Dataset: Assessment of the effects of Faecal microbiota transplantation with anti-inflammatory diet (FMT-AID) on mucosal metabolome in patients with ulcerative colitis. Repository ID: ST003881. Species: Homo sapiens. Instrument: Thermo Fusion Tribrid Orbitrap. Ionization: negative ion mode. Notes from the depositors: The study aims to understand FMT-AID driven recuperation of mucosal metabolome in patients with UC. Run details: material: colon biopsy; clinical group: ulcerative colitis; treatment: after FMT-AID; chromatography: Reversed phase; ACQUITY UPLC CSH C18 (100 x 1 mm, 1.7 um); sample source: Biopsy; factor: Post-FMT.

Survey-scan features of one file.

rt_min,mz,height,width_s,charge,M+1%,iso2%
10.98,116.930,2.7e4,20,-,-,-
10.98,593.480,2.6e4,14,-,-,-
10.98,557.459,2.1e4,53,-,-,-
10.98,526.317,1.9e4,20,-,-,-
10.98,694.473,1.8e4,32,-,-,-
10.98,736.495,1.7e4,19,-,-,-
10.98,145.051,1.4e4,53,-,-,-
10.98,801.550,1.3e4,10,-,-,-
11.01,623.538,8.7e4,41,1,39,-
11.01,173.468,4.7e4,15,-,-,-
11.01,353.216,3.7e4,73,-,-,-
11.01,581.256,3.6e4,8,-,-,-
11.01,325.173,3.5e4,75,-,-,-
11.01,691.541,3.4e4,19,1,42,-
11.01,389.270,2.7e4,15,-,-,-
11.01,652.515,2.7e4,59,-,-,-
11.01,538.521,2.7e4,25,-,-,-
11.01,311.180,2.7e4,56,-,-,-
11.01,510.293,2.6e4,144,-,-,-
11.01,65.059,2.3e4,22,-,-,-
11.01,555.274,2.1e4,66,-,-,-
11.01,448.344,2.0e4,24,-,-,-
11.01,766.538,2.0e4,20,-,-,-
11.01,183.012,1.7e4,105,-,-,-
11.01,556.496,1.5e4,15,-,-,-
11.04,518.363,1.4e5,12,1,28,-
11.04,485.282,1.1e5,12,1,25,21
11.04,398.328,6.1e4,8,-,-,-
11.04,325.238,6.1e4,12,-,-,-
11.04,512.300,5.0e4,8,-,-,-
11.04,540.355,4.6e4,5,-,-,-
11.04,371.317,3.0e4,6,-,-,-
11.04,394.333,2.8e4,17,-,-,-
11.04,465.359,2.8e4,13,-,-,-
11.04,642.533,2.4e4,46,-,-,-
11.04,325.275,1.9e4,7,-,-,-
11.04,179.071,1.6e4,101,-,-,-
11.04,412.344,1.6e4,7,-,-,-
11.04,422.231,1.3e4,54,-,-,-
11.04,656.549,1.3e4,25,-,-,-
11.04,645.451,1.2e4,8,-,-,-
11.04,99.009,1.2e4,15,-,-,-
11.07,422.269,1.2e5,8,-,-,-
11.07,480.310,1.2e5,8,1,26,-
11.07,626.278,9.2e4,6,1,40,-
11.07,557.322,7.2e4,6,-,-,-
11.07,590.348,6.2e4,8,-,-,-
11.07,676.307,5.3e4,6,-,-,-
11.07,612.263,4.5e4,6,-,-,-
11.07,598.291,2.7e4,6,-,-,-
11.07,494.363,2.6e4,12,-,-,-
11.10,520.267,1.4e5,8,-,-,-
11.10,552.205,5.7e4,7,-,-,-
11.10,313.275,2.7e4,10,-,-,-
11.10,615.497,2.2e4,32,-,-,-
11.10,397.170,2.2e4,10,-,-,-
11.10,563.505,1.8e4,7,-,-,-
11.10,166.014,1.8e4,46,-,-,-
11.10,339.212,1.7e4,20,-,-,-
11.10,411.208,1.3e4,7,-,-,-
11.10,441.254,1.2e4,54,-,-,-
11.12,271.228,1.2e5,8,-,-,-
11.12,349.237,1.0e5,10,1,18,-
11.12,429.180,4.5e4,12,-,-,-
11.12,166.999,3.5e4,60,-,-,-
11.12,355.265,3.3e4,8,-,-,-
11.12,325.196,3.0e4,48,-,-,-
11.12,417.224,3.0e4,8,-,-,-
11.12,66.835,2.9e4,29,-,-,-
11.12,100.935,2.5e4,46,-,-,-
11.12,379.180,2.5e4,10,-,-,-
11.12,431.176,1.9e4,8,-,-,-
11.12,307.029,1.3e4,56,-,-,-
11.15,513.323,6.5e4,7,-,-,-
11.15,74.497,3.7e4,31,-,-,-
11.15,820.778,3.4e4,13,1,52,-
11.15,684.453,2.6e4,31,-,-,-
11.15,656.458,2.3e4,29,-,-,-
11.15,519.253,1.9e4,7,-,-,-
11.15,74.498,1.8e4,24,-,-,-
11.15,132.948,1.4e4,60,-,-,-
11.15,66.836,1.4e4,22,-,-,-
11.15,133.014,1.3e4,15,-,-,-
11.15,74.608,1.3e4,18,-,-,-
11.15,199.098,1.2e4,18,-,-,-
11.18,421.297,1.8e5,7,1,25,-
11.18,668.479,6.3e4,32,1,32,-
11.18,403.307,2.2e4,7,-,-,-
11.18,492.347,2.1e4,10,-,-,-
11.18,297.162,1.5e4,56,-,-,-
11.18,801.550,1.1e4,12,-,-,-
11.21,758.425,1.7e5,7,1,38,-
11.21,77.270,1.0e5,7,-,-,-
11.21,249.150,7.9e4,20,1,16,-
11.21,717.411,7.6e4,7,1,41,-
11.21,77.271,4.2e4,7,-,-,-
11.21,299.202,2.6e4,7,-,-,-
11.21,483.370,2.6e4,14,-,-,-
11.21,423.274,2.3e4,13,-,-,-
11.21,295.138,1.8e4,141,-,-,-
11.21,409.297,1.3e4,7,-,-,-
11.21,653.518,1.1e4,14,-,-,-
11.21,467.374,1.1e4,9,-,-,-
11.24,634.335,2.3e5,7,1,26,-
11.24,556.319,1.4e5,7,-,-,-
11.24,485.070,1.3e5,7,-,-,-
11.24,652.294,5.5e4,9,-,-,-
11.24,239.060,5.1e4,9,-,-,-
11.24,506.326,4.8e4,9,-,-,-
11.24,448.284,2.1e4,7,-,-,-
11.24,277.181,1.4e4,29,-,-,-
11.24,221.131,1.1e4,44,-,-,-
11.26,578.220,1.4e5,9,1,31,-
11.26,614.270,3.5e4,12,-,-,-
11.26,639.442,2.0e4,32,1,54,-
11.26,313.079,1.7e4,7,-,-,-
11.26,419.266,1.6e4,15,-,-,-
11.26,137.892,1.6e4,15,-,-,-
11.29,361.216,1.8e5,9,1,17,29
11.29,136.892,1.3e5,36,-,-,-
11.29,506.290,4.5e4,7,-,-,-
11.29,135.895,3.8e4,39,-,-,-
11.29,333.221,2.8e4,9,-,-,-
11.29,283.138,2.8e4,153,-,-,-
11.29,536.254,2.6e4,12,-,-,-
11.29,510.323,2.2e4,53,-,-,-
11.29,132.900,1.8e4,29,-,-,-
11.29,571.500,1.1e4,31,-,-,-
11.32,431.190,2.1e5,10,1,24,-
11.32,504.311,1.7e5,9,-,-,-
11.32,399.252,7.7e4,10,-,-,-
11.32,613.517,3.0e4,39,1,44,-
11.32,441.359,2.8e4,7,-,-,-
11.32,311.161,2.2e4,15,-,-,-
11.32,367.232,2.2e4,66,-,-,-
11.32,570.486,2.0e4,24,-,-,-
11.32,543.467,1.5e4,22,-,-,-
11.32,188.986,1.3e4,53,-,-,-
11.32,130.941,1.2e4,32,-,-,-
11.32,319.228,1.2e4,10,-,-,-
11.35,764.525,1.1e5,46,1,53,-
11.35,449.268,6.4e4,136,-,-,-
11.35,434.305,5.7e4,9,-,-,-
11.35,80.279,4.8e4,44,-,-,-
11.35,586.499,4.2e4,39,1,42,31
11.35,682.474,4.0e4,41,1,46,-
11.35,309.154,3.9e4,143,-,-,-
11.35,616.363,3.4e4,10,-,-,-
11.35,810.567,3.4e4,43,1,52,-
11.35,473.284,3.3e4,80,-,-,-
11.35,401.247,2.5e4,100,-,-,-
11.35,790.502,2.4e4,42,-,-,-
11.35,667.474,2.2e4,44,-,-,-
11.35,285.127,2.1e4,112,-,-,-
11.35,531.274,2.1e4,121,-,-,-
11.35,80.280,1.9e4,41,-,-,-
11.35,416.318,1.9e4,14,-,-,-
11.35,822.440,1.8e4,22,-,-,-
11.35,381.338,1.7e4,21,-,-,-
11.35,80.391,1.6e4,26,-,-,-
11.35,696.489,1.4e4,15,-,-,-
11.35,312.993,1.2e4,16,-,-,-
11.35,297.144,1.2e4,52,-,-,-
11.38,309.280,1.2e5,14,1,18,-
11.38,344.281,5.4e4,9,-,-,-
11.38,409.206,5.1e4,12,-,-,-
11.38,337.312,4.0e4,19,-,-,-
11.38,342.200,2.4e4,97,-,-,-
11.38,116.931,2.0e4,17,-,-,-
11.38,437.238,1.9e4,17,-,-,-
11.38,392.289,1.7e4,19,-,-,-
11.38,379.217,1.5e4,44,-,-,-
11.38,297.163,1.1e4,32,-,-,-
11.38,449.328,1.0e4,12,-,-,-
11.41,436.299,4.3e4,10,-,-,-
11.41,437.328,1.9e4,27,-,-,-
11.41,300.152,1.4e4,43,-,-,-
11.41,750.530,1.4e4,21,-,-,-
11.44,390.315,1.7e5,9,1,22,29
11.44,536.210,1.1e5,7,-,-,-
11.44,417.334,4.9e4,9,-,-,-
11.44,486.300,4.4e4,9,-,-,-
11.44,409.273,4.1e4,7,-,-,-
11.44,572.259,3.5e4,7,-,-,-
11.44,327.291,2.5e4,7,-,-,-
11.47,419.302,1.7e5,9,1,25,-
11.47,592.363,1.7e5,9,1,28,-
11.47,369.205,1.3e5,7,-,-,-
11.47,401.143,1.3e5,7,1,18,-
11.47,227.202,1.1e5,9,-,-,-
11.47,327.127,5.5e4,7,-,-,-
11.47,516.347,5.0e4,12,-,-,-
11.47,468.311,4.4e4,7,-,-,-
11.47,478.331,4.4e4,10,-,-,-
11.47,257.228,3.7e4,7,-,-,-
11.47,375.133,2.4e4,7,-,-,-
11.47,449.150,2.4e4,32,-,-,-
11.47,299.161,1.8e4,39,-,-,-
11.47,263.166,1.6e4,41,-,-,-
11.49,359.296,1.6e5,12,1,23,-
